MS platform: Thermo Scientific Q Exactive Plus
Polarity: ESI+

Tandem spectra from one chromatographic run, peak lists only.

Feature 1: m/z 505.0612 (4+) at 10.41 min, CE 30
146.094|0.21;
149.023|0.04;
155.099|0.28;
164.104|0.09;
166.607|0.04;
168.107|0.11;
175.096|0.08;
175.612|0.05;
177.112|1.00;
177.613|0.06;
178.115|0.07;
190.120|0.07;
193.049|0.14;
194.053|0.05;
199.125|0.42;
199.627|0.08;
207.639|0.06;
219.124|0.04;
221.138|0.58;
221.640|0.10;
229.652|0.07;
237.076|0.15;
238.079|0.06;
239.149|0.04;
243.152|0.23;
243.653|0.05;
251.665|0.05;
265.164|0.18;
270.840|0.04;
273.678|0.04;
283.175|0.15;
309.191|0.06;
327.201|0.08;
353.216|0.04;
371.228|0.05;
415.255|0.05

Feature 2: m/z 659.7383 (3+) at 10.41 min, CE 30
146.094|0.16;
147.065|0.17;
155.099|0.17;
175.096|0.17;
177.112|1.00;
191.092|0.10;
199.125|0.31;
207.639|0.12;
221.139|0.46;
229.652|0.23;
235.118|0.15;
236.641|0.20;
243.152|0.20;
251.664|0.18;
258.654|0.17;
265.164|0.12;
273.678|0.19;
280.667|0.10;
283.175|0.13;
291.190|0.09;
295.691|0.11;
302.680|0.09;
325.200|0.11;
327.203|0.11;
335.216|0.10;
648.395|0.13;
654.064|0.66;
654.399|0.55;
654.731|0.22;
659.740|0.96;
804.491|0.11;
819.511|0.10;
826.503|0.14;
848.515|0.09;
849.014|0.10;
870.524|0.15

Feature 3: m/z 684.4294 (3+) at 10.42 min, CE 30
146.094|0.13;
155.099|0.18;
175.097|0.12;
177.112|1.00;
199.125|0.33;
207.638|0.21;
221.139|0.59;
229.652|0.32;
243.151|0.29;
251.665|0.31;
265.165|0.16;
270.840|0.12;
273.678|0.29;
283.175|0.15;
285.516|0.11;
295.691|0.18;
300.191|0.10;
305.867|0.12;
320.542|0.10;
353.217|0.11;
673.080|0.19;
673.412|0.10;
678.755|0.93;
679.090|0.64;
679.423|0.36;
684.431|0.87;
819.513|0.11;
841.527|0.12;
863.538|0.15;
864.037|0.09;
885.548|0.17;
886.058|0.10;
907.564|0.16;
908.062|0.11;
929.575|0.11;
960.596|0.11

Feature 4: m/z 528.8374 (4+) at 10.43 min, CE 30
146.094|0.16;
155.099|0.21;
164.105|0.07;
168.107|0.08;
175.096|0.08;
177.112|1.00;
178.116|0.07;
199.125|0.34;
199.627|0.07;
207.639|0.13;
221.139|0.60;
221.641|0.09;
229.652|0.24;
230.154|0.06;
243.151|0.26;
251.665|0.19;
265.164|0.20;
270.841|0.09;
273.678|0.16;
283.175|0.12;
285.515|0.08;
285.850|0.08;
295.691|0.12;
300.191|0.12;
300.525|0.07;
305.865|0.06;
309.192|0.07;
314.867|0.07;
327.202|0.07;
353.217|0.08;
520.326|0.18;
520.576|0.16;
524.832|0.07;
591.363|0.08;
679.415|0.08;
696.442|0.06

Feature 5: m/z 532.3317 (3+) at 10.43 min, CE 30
117.055|0.06;
117.091|0.07;
124.081|0.09;
131.070|0.08;
133.086|1.00;
146.094|0.05;
149.024|0.06;
155.099|0.07;
175.096|0.05;
177.112|0.45;
193.050|0.20;
199.125|0.15;
205.107|0.12;
207.639|0.06;
221.139|0.26;
221.638|0.06;
229.652|0.10;
237.076|0.23;
243.152|0.11;
243.650|0.09;
251.665|0.08;
265.165|0.06;
265.662|0.08;
273.678|0.06;
283.175|0.06;
287.676|0.06;
337.252|0.06;
462.267|0.12;
480.277|0.07;
498.289|0.05;
511.650|0.12;
511.985|0.08;
517.327|0.10;
517.660|0.08;
526.993|0.06;
532.332|0.07

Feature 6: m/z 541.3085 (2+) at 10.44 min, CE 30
80.055|0.04;
87.044|0.17;
89.060|0.70;
90.063|0.02;
102.067|0.04;
110.036|0.12;
117.091|0.02;
124.081|0.03;
131.070|0.03;
133.086|0.40;
134.089|0.02;
149.023|0.25;
155.099|0.02;
177.112|0.14;
193.049|1.00;
194.053|0.08;
199.125|0.03;
221.138|0.07;
229.651|0.03;
237.076|0.75;
238.079|0.06;
243.152|0.04;
251.665|0.03;
281.102|0.04;
283.175|0.02;
325.128|0.03;
369.154|0.02;
523.791|0.03;
532.795|0.09;
533.297|0.03;
541.308|0.02;
789.478|0.02;
811.493|0.03;
828.517|0.09;
829.520|0.03;
872.541|0.05

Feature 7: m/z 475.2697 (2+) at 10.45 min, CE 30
73.029|0.07;
80.055|0.03;
87.044|0.09;
88.023|0.11;
89.060|0.67;
103.039|0.07;
110.036|1.00;
110.538|0.12;
133.086|0.34;
149.023|0.10;
154.062|0.04;
176.075|0.06;
177.112|0.11;
193.049|0.25;
198.089|0.04;
237.076|0.15;
251.120|0.06;
273.133|0.09;
281.102|0.23;
282.105|0.03;
295.146|0.10;
303.660|0.04;
317.160|0.14;
325.128|0.22;
325.673|0.05;
339.172|0.13;
347.686|0.08;
348.187|0.03;
361.186|0.06;
369.154|0.15;
369.698|0.05;
413.180|0.07;
458.244|0.15;
458.745|0.09;
466.756|0.07;
467.257|0.04

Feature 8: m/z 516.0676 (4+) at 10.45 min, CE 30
146.094|0.08;
155.099|0.10;
159.117|0.03;
164.104|0.04;
168.107|0.05;
175.097|0.03;
177.112|0.40;
177.614|0.03;
178.115|0.03;
190.120|0.03;
199.125|0.17;
199.148|0.05;
199.627|0.04;
208.064|0.07;
209.133|0.09;
213.164|0.05;
221.138|0.25;
221.640|0.05;
227.143|0.08;
227.178|0.04;
229.652|0.03;
241.195|0.03;
243.152|0.11;
243.653|0.03;
265.165|0.06;
283.175|0.05;
319.242|0.15;
327.201|0.03;
337.253|0.36;
338.256|0.04;
371.228|0.03;
462.267|1.00;
463.270|0.14;
480.278|0.28;
481.281|0.04;
498.288|0.09

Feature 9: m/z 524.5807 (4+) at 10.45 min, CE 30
146.094|0.14;
149.023|0.12;
155.099|0.21;
164.104|0.07;
168.107|0.11;
175.096|0.08;
177.112|1.00;
178.115|0.07;
193.049|0.39;
199.125|0.38;
199.627|0.08;
207.639|0.15;
221.138|0.63;
221.640|0.10;
229.652|0.19;
237.076|0.40;
243.151|0.30;
243.653|0.08;
251.664|0.19;
256.165|0.09;
265.164|0.17;
270.840|0.12;
273.678|0.12;
283.175|0.12;
285.516|0.10;
285.850|0.06;
295.691|0.06;
300.191|0.10;
309.190|0.09;
314.867|0.06;
327.201|0.08;
353.216|0.09;
397.242|0.06;
591.358|0.06;
635.386|0.07;
679.418|0.07

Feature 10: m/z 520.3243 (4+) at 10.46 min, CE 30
146.094|0.14;
149.023|0.05;
155.099|0.23;
164.104|0.08;
168.107|0.11;
175.096|0.11;
177.112|1.00;
178.115|0.06;
190.120|0.06;
193.049|0.09;
199.125|0.42;
199.627|0.07;
207.639|0.09;
219.122|0.06;
221.138|0.57;
221.640|0.10;
229.652|0.16;
237.075|0.15;
238.079|0.06;
243.151|0.28;
243.653|0.05;
251.665|0.12;
256.164|0.06;
265.165|0.19;
270.840|0.08;
273.677|0.10;
281.102|0.09;
283.175|0.10;
285.516|0.08;
295.691|0.06;
309.192|0.06;
327.201|0.08;
353.123|0.12;
353.217|0.07;
371.228|0.05;
591.360|0.05

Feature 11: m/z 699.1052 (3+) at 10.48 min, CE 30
146.094|0.11;
155.099|0.15;
175.097|0.11;
177.112|1.00;
199.125|0.27;
207.638|0.15;
221.139|0.65;
229.652|0.31;
243.152|0.23;
251.664|0.31;
265.165|0.10;
273.677|0.15;
283.176|0.09;
285.516|0.11;
295.691|0.10;
309.191|0.08;
320.542|0.09;
327.202|0.09;
687.756|0.10;
688.091|0.10;
693.432|0.32;
693.765|0.72;
694.099|0.22;
694.430|0.12;
699.106|0.53;
841.525|0.10;
864.043|0.09;
885.551|0.13;
886.052|0.11;
907.561|0.13;
908.065|0.08;
908.569|0.08;
929.575|0.11;
952.087|0.13;
960.594|0.09;
1004.621|0.08

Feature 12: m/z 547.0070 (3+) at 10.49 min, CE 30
117.091|0.09;
124.081|0.12;
131.070|0.08;
133.086|1.00;
134.089|0.05;
146.094|0.04;
155.099|0.08;
175.097|0.05;
177.112|0.46;
193.049|0.07;
199.125|0.17;
205.107|0.12;
207.639|0.06;
221.139|0.26;
221.638|0.06;
229.652|0.11;
237.076|0.06;
243.152|0.12;
243.650|0.09;
251.665|0.11;
265.165|0.08;
265.663|0.08;
273.678|0.06;
283.175|0.06;
285.516|0.04;
287.676|0.04;
353.218|0.04;
526.326|0.10;
526.660|0.05;
532.002|0.09;
532.336|0.07;
541.332|0.07;
547.008|0.05;
679.415|0.05;
701.435|0.04;
723.444|0.05

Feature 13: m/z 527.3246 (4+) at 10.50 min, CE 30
146.094|0.17;
149.023|0.04;
155.099|0.24;
164.104|0.09;
168.107|0.13;
175.097|0.08;
177.112|1.00;
177.614|0.06;
178.116|0.06;
190.120|0.06;
193.049|0.14;
194.053|0.05;
197.625|0.04;
199.125|0.43;
199.627|0.07;
207.639|0.06;
221.139|0.55;
221.640|0.10;
229.652|0.09;
237.076|0.16;
238.079|0.06;
239.149|0.04;
243.152|0.28;
243.653|0.07;
251.665|0.06;
265.165|0.16;
270.841|0.05;
273.677|0.04;
283.175|0.14;
285.515|0.04;
287.178|0.04;
309.191|0.07;
327.201|0.09;
353.218|0.05;
371.228|0.05;
415.254|0.05

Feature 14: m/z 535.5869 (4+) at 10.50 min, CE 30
155.099|0.22;
164.104|0.06;
168.107|0.10;
175.096|0.09;
177.112|1.00;
178.115|0.06;
199.125|0.42;
199.627|0.08;
207.639|0.13;
221.138|0.65;
221.640|0.12;
229.652|0.19;
243.151|0.30;
243.653|0.07;
251.665|0.17;
256.164|0.08;
265.165|0.21;
270.840|0.12;
273.678|0.16;
283.175|0.12;
285.516|0.09;
295.691|0.08;
300.191|0.07;
309.191|0.08;
317.704|0.06;
327.202|0.10;
353.217|0.08;
371.228|0.05;
464.269|0.15;
482.280|0.06;
500.291|0.06;
518.304|0.06;
679.412|0.06;
696.437|0.05;
723.437|0.05;
740.464|0.05

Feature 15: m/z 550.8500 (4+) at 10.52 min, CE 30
155.099|0.20;
164.104|0.07;
168.107|0.08;
175.096|0.11;
177.112|1.00;
199.125|0.36;
199.627|0.09;
207.639|0.10;
221.138|0.67;
221.640|0.13;
229.652|0.23;
243.151|0.24;
243.652|0.07;
251.664|0.20;
256.164|0.10;
265.164|0.21;
270.840|0.14;
273.677|0.15;
283.175|0.12;
285.515|0.09;
291.192|0.07;
295.691|0.12;
300.191|0.08;
300.525|0.07;
309.192|0.07;
314.867|0.07;
317.704|0.07;
327.201|0.09;
353.217|0.08;
542.338|0.18;
542.588|0.20;
542.840|0.12;
546.596|0.07;
546.845|0.11;
547.094|0.06;
679.415|0.09

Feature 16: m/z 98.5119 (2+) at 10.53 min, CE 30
50.338|0.06;
53.039|0.08;
55.055|0.14;
57.034|0.07;
57.387|0.06;
57.935|0.10;
68.102|0.37;
70.065|0.11;
71.049|0.07;
72.279|0.06;
72.938|0.17;
79.055|0.31;
81.070|1.00;
90.947|0.07;
113.963|0.11;
117.838|0.06;
119.676|0.06;
123.032|0.07;
131.974|0.07;
166.718|0.07

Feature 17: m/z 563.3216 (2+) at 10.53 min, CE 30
80.055|0.04;
87.044|0.14;
88.023|0.04;
89.060|0.61;
90.063|0.02;
102.067|0.03;
110.036|0.15;
117.091|0.02;
131.070|0.03;
133.086|0.37;
134.089|0.02;
149.023|0.25;
177.112|0.14;
193.049|1.00;
194.053|0.07;
199.126|0.03;
207.639|0.02;
221.139|0.05;
229.652|0.04;
237.076|0.89;
238.079|0.09;
243.151|0.03;
251.665|0.04;
281.102|0.07;
325.128|0.04;
325.674|0.02;
369.154|0.04;
545.806|0.04;
554.810|0.08;
555.311|0.04;
563.320|0.04;
855.521|0.03;
872.543|0.10;
873.548|0.02;
916.568|0.04;
917.572|0.02

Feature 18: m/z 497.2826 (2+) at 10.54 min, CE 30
73.029|0.12;
80.055|0.05;
87.044|0.15;
88.023|0.13;
89.060|0.80;
102.067|0.05;
103.039|0.11;
110.036|1.00;
110.538|0.11;
126.022|0.04;
133.086|0.44;
149.023|0.09;
176.075|0.08;
177.112|0.12;
193.049|0.21;
198.089|0.04;
237.076|0.15;
251.121|0.05;
273.133|0.07;
281.102|0.26;
295.146|0.07;
317.159|0.07;
325.128|0.19;
325.673|0.05;
337.252|0.04;
339.173|0.09;
347.686|0.08;
361.185|0.07;
369.154|0.15;
369.698|0.07;
413.180|0.07;
462.267|0.11;
480.257|0.16;
480.757|0.06;
488.769|0.10;
489.271|0.06

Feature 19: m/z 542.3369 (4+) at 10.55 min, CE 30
149.023|0.07;
155.099|0.25;
164.105|0.08;
168.107|0.11;
175.097|0.10;
177.112|1.00;
178.116|0.06;
190.120|0.07;
193.050|0.14;
199.125|0.44;
199.627|0.07;
207.639|0.11;
221.139|0.69;
221.640|0.10;
229.652|0.20;
237.076|0.28;
238.079|0.09;
243.152|0.34;
243.653|0.09;
251.665|0.15;
256.165|0.07;
265.165|0.18;
270.840|0.11;
273.678|0.11;
281.102|0.17;
282.106|0.08;
283.175|0.13;
285.516|0.07;
300.190|0.06;
309.191|0.08;
327.202|0.09;
353.217|0.07;
371.228|0.06;
397.243|0.06;
533.298|0.10;
679.416|0.05

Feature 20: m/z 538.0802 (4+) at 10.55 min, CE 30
148.004|0.04;
155.099|0.25;
155.600|0.05;
164.104|0.10;
168.107|0.13;
175.097|0.10;
175.613|0.05;
177.112|1.00;
177.614|0.05;
178.116|0.05;
190.120|0.06;
199.125|0.48;
199.627|0.10;
207.638|0.07;
219.123|0.05;
221.139|0.67;
221.640|0.12;
229.652|0.10;
239.149|0.05;
243.152|0.27;
243.653|0.07;
251.664|0.07;
256.164|0.05;
265.165|0.17;
270.840|0.04;
273.678|0.04;
283.175|0.14;
309.191|0.06;
327.201|0.10;
353.218|0.06;
371.229|0.06;
397.244|0.04;
415.254|0.04;
459.280|0.04;
503.308|0.04;
635.389|0.04

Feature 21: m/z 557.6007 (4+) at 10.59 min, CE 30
155.099|0.20;
168.107|0.08;
175.096|0.09;
177.112|1.00;
178.115|0.08;
190.120|0.06;
199.125|0.41;
199.627|0.08;
207.639|0.15;
221.138|0.64;
221.640|0.08;
229.652|0.23;
243.151|0.28;
243.653|0.06;
251.665|0.23;
252.166|0.07;
256.164|0.09;
265.165|0.18;
270.840|0.10;
271.175|0.06;
273.677|0.17;
283.175|0.12;
285.516|0.12;
285.850|0.06;
295.691|0.10;
300.191|0.11;
309.191|0.10;
314.867|0.08;
317.704|0.06;
327.202|0.10;
353.217|0.08;
371.227|0.06;
397.244|0.07;
635.388|0.06;
679.415|0.06;
740.464|0.06

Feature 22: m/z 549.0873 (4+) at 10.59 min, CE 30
155.099|0.27;
164.104|0.07;
168.107|0.14;
175.097|0.10;
177.112|1.00;
177.614|0.07;
178.116|0.06;
190.120|0.08;
193.050|0.15;
194.053|0.05;
199.125|0.50;
199.627|0.11;
207.639|0.05;
212.133|0.04;
221.139|0.62;
221.640|0.11;
229.652|0.10;
237.076|0.30;
238.079|0.10;
239.148|0.04;
243.152|0.27;
243.653|0.09;
251.665|0.08;
256.165|0.05;
265.165|0.20;
270.839|0.05;
273.678|0.04;
281.102|0.04;
283.175|0.13;
309.191|0.06;
327.201|0.09;
353.218|0.06;
371.229|0.06;
397.244|0.04;
415.255|0.05;
635.386|0.04

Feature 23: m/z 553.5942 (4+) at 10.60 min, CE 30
155.099|0.22;
164.104|0.06;
168.107|0.14;
175.096|0.11;
177.112|1.00;
178.116|0.07;
190.120|0.06;
193.050|0.09;
199.125|0.46;
199.627|0.09;
207.639|0.12;
219.124|0.06;
221.139|0.71;
221.640|0.10;
229.652|0.17;
237.076|0.16;
239.149|0.06;
243.152|0.31;
243.653|0.09;
251.665|0.16;
256.164|0.07;
265.165|0.22;
270.840|0.10;
271.175|0.06;
273.678|0.12;
281.102|0.05;
283.175|0.12;
285.515|0.09;
300.191|0.06;
309.192|0.09;
327.201|0.09;
353.218|0.08;
371.228|0.07;
397.242|0.06;
550.092|0.05;
723.445|0.05

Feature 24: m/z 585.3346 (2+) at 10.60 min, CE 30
87.044|0.14;
88.023|0.02;
89.060|0.58;
90.063|0.02;
102.068|0.03;
110.036|0.15;
117.091|0.02;
124.080|0.02;
131.070|0.03;
133.086|0.38;
149.023|0.22;
177.112|0.12;
193.050|1.00;
194.053|0.06;
199.125|0.03;
207.638|0.03;
221.139|0.06;
229.652|0.03;
237.076|0.77;
238.079|0.06;
243.151|0.02;
251.665|0.03;
265.165|0.02;
273.678|0.02;
281.102|0.06;
325.128|0.03;
369.155|0.03;
567.816|0.02;
568.316|0.02;
576.822|0.11;
577.324|0.05;
585.337|0.07;
899.544|0.02;
916.570|0.07;
917.569|0.02;
960.595|0.05

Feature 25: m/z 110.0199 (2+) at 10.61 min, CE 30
51.523|0.76;
70.057|0.90;
70.720|1.00;
100.105|0.90;
130.873|0.86;
130.999|0.92;
151.917|0.87

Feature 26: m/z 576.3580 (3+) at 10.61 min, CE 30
124.081|0.09;
131.070|0.08;
133.086|1.00;
146.094|0.06;
149.023|0.13;
155.099|0.07;
175.096|0.05;
177.112|0.45;
193.050|0.43;
199.125|0.11;
205.107|0.13;
207.639|0.07;
221.139|0.22;
221.638|0.05;
229.652|0.11;
237.076|0.41;
243.151|0.11;
243.650|0.08;
251.665|0.09;
265.165|0.07;
265.662|0.07;
273.678|0.07;
283.175|0.06;
287.676|0.05;
295.690|0.04;
327.202|0.04;
555.677|0.06;
561.353|0.14;
561.687|0.08;
570.684|0.09;
571.018|0.06;
576.359|0.12;
679.412|0.04;
723.443|0.05;
767.466|0.05;
916.566|0.06

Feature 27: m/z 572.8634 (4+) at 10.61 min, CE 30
168.107|0.10;
175.096|0.09;
177.112|1.00;
199.125|0.36;
207.639|0.12;
221.139|0.56;
221.640|0.08;
229.652|0.26;
243.152|0.25;
251.665|0.25;
256.165|0.13;
265.165|0.21;
270.840|0.14;
273.678|0.19;
283.175|0.12;
285.517|0.11;
291.191|0.08;
295.692|0.13;
300.191|0.14;
305.867|0.08;
309.191|0.08;
314.867|0.10;
317.705|0.09;
320.542|0.09;
327.202|0.09;
353.217|0.07;
564.352|0.22;
564.602|0.20;
564.852|0.09;
568.609|0.17;
568.860|0.17;
569.109|0.09;
679.418|0.10;
731.459|0.07;
753.472|0.08;
784.490|0.07

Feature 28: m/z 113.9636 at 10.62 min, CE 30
53.922|0.13;
54.729|0.12;
68.073|1.00;
83.503|0.16;
97.423|0.63;
101.427|0.13

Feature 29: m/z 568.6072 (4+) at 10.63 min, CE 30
168.107|0.07;
175.097|0.08;
177.112|0.82;
190.120|0.05;
193.050|0.43;
194.053|0.06;
199.125|0.31;
199.627|0.06;
207.639|0.11;
221.139|0.55;
221.640|0.07;
229.652|0.15;
237.076|1.00;
238.079|0.14;
243.152|0.22;
243.654|0.05;
251.665|0.17;
256.164|0.07;
265.165|0.13;
270.840|0.11;
273.678|0.13;
281.102|0.06;
283.175|0.09;
285.516|0.11;
295.691|0.08;
300.191|0.07;
309.192|0.07;
314.867|0.06;
317.705|0.05;
327.202|0.07;
353.217|0.08;
371.228|0.05;
397.243|0.06;
635.389|0.05;
679.414|0.05;
723.443|0.05

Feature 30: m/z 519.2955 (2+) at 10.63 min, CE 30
73.029|0.18;
80.055|0.06;
87.044|0.25;
88.023|0.10;
89.060|0.93;
102.068|0.08;
103.039|0.20;
110.036|1.00;
110.538|0.11;
124.081|0.05;
131.070|0.06;
133.086|0.57;
149.023|0.11;
176.075|0.07;
177.112|0.18;
193.049|0.25;
221.138|0.06;
237.076|0.17;
251.120|0.04;
273.133|0.06;
281.102|0.26;
295.146|0.07;
317.160|0.08;
325.128|0.21;
325.674|0.05;
339.173|0.09;
347.687|0.05;
361.186|0.07;
369.154|0.12;
369.700|0.06;
391.712|0.07;
413.181|0.08;
502.270|0.13;
502.772|0.05;
510.782|0.12;
511.286|0.07

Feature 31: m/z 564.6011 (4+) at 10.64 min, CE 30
155.099|0.22;
164.104|0.05;
168.107|0.11;
175.097|0.11;
177.112|1.00;
178.115|0.07;
190.120|0.07;
193.050|0.12;
199.125|0.46;
199.627|0.09;
207.639|0.11;
219.123|0.05;
221.139|0.74;
221.640|0.13;
229.652|0.17;
237.076|0.13;
239.148|0.06;
243.152|0.32;
243.653|0.09;
251.665|0.15;
256.164|0.06;
265.165|0.20;
270.840|0.10;
273.678|0.10;
281.102|0.08;
283.175|0.14;
285.516|0.11;
295.691|0.05;
300.192|0.07;
309.098|0.05;
309.191|0.08;
325.129|0.05;
327.202|0.10;
353.123|0.13;
353.217|0.08;
371.227|0.06

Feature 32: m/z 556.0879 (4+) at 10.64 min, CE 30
153.599|0.03;
155.099|0.24;
155.601|0.04;
164.104|0.10;
166.607|0.03;
168.107|0.16;
175.097|0.10;
175.612|0.03;
177.112|1.00;
177.614|0.07;
178.115|0.07;
190.120|0.06;
193.050|0.07;
197.625|0.03;
199.125|0.42;
199.627|0.08;
219.122|0.04;
221.139|0.49;
221.640|0.08;
237.076|0.08;
239.149|0.05;
243.152|0.20;
243.653|0.04;
251.665|0.03;
265.165|0.12;
281.102|0.04;
283.175|0.12;
309.192|0.04;
325.129|0.03;
327.202|0.09;
353.217|0.03;
371.228|0.06;
405.060|0.14;
415.255|0.05;
459.282|0.03;
679.416|0.03

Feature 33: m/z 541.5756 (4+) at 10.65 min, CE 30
149.023|0.20;
155.099|0.18;
168.107|0.10;
175.096|0.14;
176.076|0.20;
177.112|0.78;
193.049|0.54;
198.089|0.12;
199.125|0.24;
221.138|0.36;
235.117|0.09;
237.076|0.41;
243.151|0.13;
265.165|0.13;
281.102|0.69;
282.105|0.12;
283.175|0.09;
325.128|0.48;
327.200|0.09;
369.154|0.27;
369.699|0.10;
391.712|0.13;
413.180|0.13;
413.726|0.24;
414.228|0.09;
427.224|0.26;
427.726|0.13;
435.738|1.00;
436.240|0.42;
449.238|0.09;
457.751|0.28;
458.254|0.16;
524.282|0.18;
524.784|0.13;
532.796|0.39;
533.297|0.25

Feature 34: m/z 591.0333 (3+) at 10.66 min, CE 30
124.080|0.11;
131.070|0.08;
133.086|1.00;
134.089|0.05;
146.094|0.06;
149.023|0.05;
155.099|0.09;
175.096|0.05;
177.112|0.49;
193.049|0.21;
199.125|0.15;
205.107|0.14;
207.639|0.08;
221.138|0.26;
229.652|0.12;
237.076|0.18;
243.151|0.12;
243.650|0.09;
251.664|0.12;
265.165|0.07;
265.662|0.09;
273.678|0.08;
283.175|0.07;
285.515|0.04;
295.691|0.07;
570.352|0.06;
576.027|0.13;
576.362|0.09;
576.697|0.05;
585.360|0.07;
585.691|0.07;
591.034|0.15;
723.444|0.06;
731.459|0.05;
745.451|0.05;
767.469|0.06

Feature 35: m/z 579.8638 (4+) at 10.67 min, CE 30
164.105|0.06;
168.107|0.11;
175.097|0.09;
177.112|1.00;
177.614|0.05;
178.115|0.06;
190.120|0.05;
199.125|0.42;
199.627|0.08;
205.107|0.05;
207.639|0.14;
221.139|0.65;
221.640|0.10;
229.652|0.19;
230.153|0.05;
243.151|0.27;
243.652|0.06;
251.664|0.20;
256.164|0.07;
265.165|0.18;
270.841|0.11;
273.678|0.13;
283.175|0.13;
285.516|0.12;
285.850|0.05;
295.692|0.09;
300.191|0.10;
309.191|0.08;
317.705|0.05;
327.201|0.09;
353.217|0.08;
371.227|0.04;
397.244|0.06;
679.413|0.06;
767.468|0.05;
916.577|0.04

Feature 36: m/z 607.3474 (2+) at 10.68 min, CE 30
87.044|0.14;
88.023|0.04;
89.060|0.56;
102.067|0.03;
110.036|0.18;
117.091|0.03;
131.070|0.03;
133.086|0.37;
149.023|0.25;
175.097|0.02;
177.112|0.13;
193.049|1.00;
194.053|0.07;
199.126|0.02;
207.639|0.02;
221.139|0.06;
229.652|0.04;
237.076|0.86;
238.079|0.07;
243.152|0.02;
251.664|0.03;
265.165|0.02;
281.102|0.08;
283.176|0.02;
325.128|0.05;
369.154|0.04;
413.181|0.02;
589.827|0.03;
598.835|0.12;
599.337|0.05;
607.349|0.08;
740.462|0.02;
943.558|0.02;
960.594|0.07;
961.600|0.03;
1004.622|0.05

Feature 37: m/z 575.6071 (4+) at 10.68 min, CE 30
164.105|0.05;
168.107|0.11;
175.096|0.12;
177.112|1.00;
178.116|0.06;
190.120|0.06;
193.050|0.07;
199.125|0.44;
199.627|0.08;
207.638|0.13;
221.138|0.69;
221.640|0.12;
229.652|0.19;
237.076|0.10;
239.149|0.05;
243.151|0.29;
243.652|0.07;
251.664|0.17;
256.164|0.07;
265.164|0.20;
265.665|0.05;
270.840|0.13;
271.174|0.05;
273.678|0.11;
283.175|0.13;
285.515|0.10;
295.692|0.09;
300.191|0.07;
309.191|0.10;
314.865|0.07;
327.201|0.10;
353.217|0.07;
371.228|0.07;
397.244|0.06;
572.104|0.05;
723.436|0.05

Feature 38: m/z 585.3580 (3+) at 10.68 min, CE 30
124.080|0.11;
131.070|0.07;
133.086|1.00;
134.089|0.08;
146.094|0.05;
149.023|0.17;
155.099|0.07;
175.096|0.06;
177.112|0.47;
178.116|0.05;
193.049|0.34;
199.125|0.15;
205.107|0.06;
207.639|0.06;
221.138|0.24;
221.639|0.06;
229.651|0.11;
237.076|0.73;
238.079|0.07;
239.148|0.04;
243.151|0.10;
243.651|0.06;
251.664|0.10;
255.087|0.06;
265.164|0.06;
265.663|0.05;
273.678|0.06;
281.102|0.46;
282.105|0.04;
283.175|0.07;
295.690|0.05;
325.128|0.08;
576.822|0.15;
577.323|0.05;
872.543|0.07;
916.566|0.10

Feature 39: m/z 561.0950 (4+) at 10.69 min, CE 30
155.099|0.20;
164.104|0.08;
168.107|0.15;
175.096|0.11;
177.112|1.00;
178.115|0.06;
191.091|0.09;
193.049|0.29;
199.125|0.36;
199.627|0.09;
207.639|0.14;
219.123|0.07;
221.138|0.65;
221.640|0.08;
229.652|0.15;
235.118|0.11;
236.641|0.10;
237.076|0.68;
239.149|0.07;
243.151|0.21;
251.665|0.14;
256.165|0.06;
258.654|0.09;
265.164|0.16;
270.840|0.08;
273.677|0.10;
280.668|0.08;
281.101|0.07;
283.174|0.14;
295.692|0.09;
300.191|0.09;
309.190|0.06;
327.201|0.09;
353.219|0.08;
872.542|0.07;
886.514|0.09

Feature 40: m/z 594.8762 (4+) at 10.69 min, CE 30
168.106|0.07;
175.096|0.09;
177.112|1.00;
199.125|0.35;
207.638|0.14;
221.138|0.59;
221.640|0.08;
229.652|0.19;
243.151|0.28;
251.665|0.20;
256.165|0.07;
265.165|0.16;
270.840|0.11;
273.678|0.18;
283.175|0.12;
285.515|0.13;
285.850|0.07;
291.191|0.08;
295.691|0.13;
300.191|0.11;
305.867|0.07;
309.191|0.08;
314.867|0.07;
317.704|0.10;
320.542|0.07;
327.202|0.08;
339.718|0.06;
353.218|0.10;
586.365|0.11;
586.614|0.20;
586.867|0.07;
590.622|0.18;
590.871|0.25;
591.123|0.13;
591.372|0.08;
723.443|0.07
